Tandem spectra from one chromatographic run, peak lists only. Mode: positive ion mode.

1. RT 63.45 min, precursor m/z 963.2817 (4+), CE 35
933.8689 82
1137.1025 63
1207.2028 53
1894.4763 74
1954.9783 74
1959.6630 78
1964.2357 59
1990.3381 100
1992.1517 50
1996.4666 65

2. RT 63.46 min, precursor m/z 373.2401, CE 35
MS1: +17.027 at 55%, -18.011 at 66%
143.1584 9
260.0440 9
279.2979 28
281.2750 31
329.2961 15
336.1664 9
342.2949 14
354.7349 36
355.4078 100
356.2031 12

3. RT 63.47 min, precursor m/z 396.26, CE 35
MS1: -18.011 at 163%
293.2798 7
306.6755 6
333.1594 9
336.3646 10
337.9574 6
370.7627 7
375.0251 6
378.2238 100
379.2792 22
384.0961 21

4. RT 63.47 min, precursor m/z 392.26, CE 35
148.9917 51
150.0482 79
156.9112 25
167.1961 21
278.9108 27
280.1116 84
337.7675 23
343.3141 30
360.7119 24
374.2721 100

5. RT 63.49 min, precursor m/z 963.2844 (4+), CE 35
934.2058 12
1137.3014 11
1207.3372 14
1941.5588 14
1969.4036 22
1980.9514 9
1986.8401 100
1989.6730 30
1992.9349 7
1997.0819 26

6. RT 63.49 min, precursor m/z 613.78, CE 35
196.9984 49
270.1392 45
351.0264 47
368.7478 67
553.4964 54
567.2806 100
568.0916 86
578.8044 43
594.8193 89
595.9979 77

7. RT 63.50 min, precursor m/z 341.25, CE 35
213.2172 2
247.3038 4
253.2847 3
281.8217 3
305.2333 6
323.2789 100

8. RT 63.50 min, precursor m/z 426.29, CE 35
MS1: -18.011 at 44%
197.2143 12
253.1497 15
274.2060 12
287.0748 20
329.0978 34
334.2230 31
380.3400 25
390.0797 12
408.4690 100
409.3338 52

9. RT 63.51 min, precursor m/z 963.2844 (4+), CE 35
934.0377 53
1036.7224 34
1137.0837 43
1207.3169 90
1914.4088 93
1932.7592 62
1966.5585 66
1973.7765 100
1987.9083 35
1989.0721 64

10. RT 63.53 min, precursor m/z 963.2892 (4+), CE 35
933.8640 24
1137.2932 52
1207.3074 38
1906.2034 37
1926.8038 36
1934.4513 21
1972.1971 14
1974.3826 14
1987.8815 100
1999.5018 28

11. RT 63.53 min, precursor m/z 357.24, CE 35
312.8249 2
321.3309 7
336.7220 2
339.2339 100
346.0133 5

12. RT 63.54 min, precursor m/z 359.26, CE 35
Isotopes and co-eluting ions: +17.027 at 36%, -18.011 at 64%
241.2264 5
246.9704 5
265.2392 6
313.2532 5
316.0867 4
318.2100 5
323.1811 15
324.3911 6
341.0751 100
341.7965 27

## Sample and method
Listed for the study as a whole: food metagenome, blank sample
Mass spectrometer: LTQ-FT (Thermo Fisher Scientific)
Sample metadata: food: Yogurt; organism: food metagenome
Dataset: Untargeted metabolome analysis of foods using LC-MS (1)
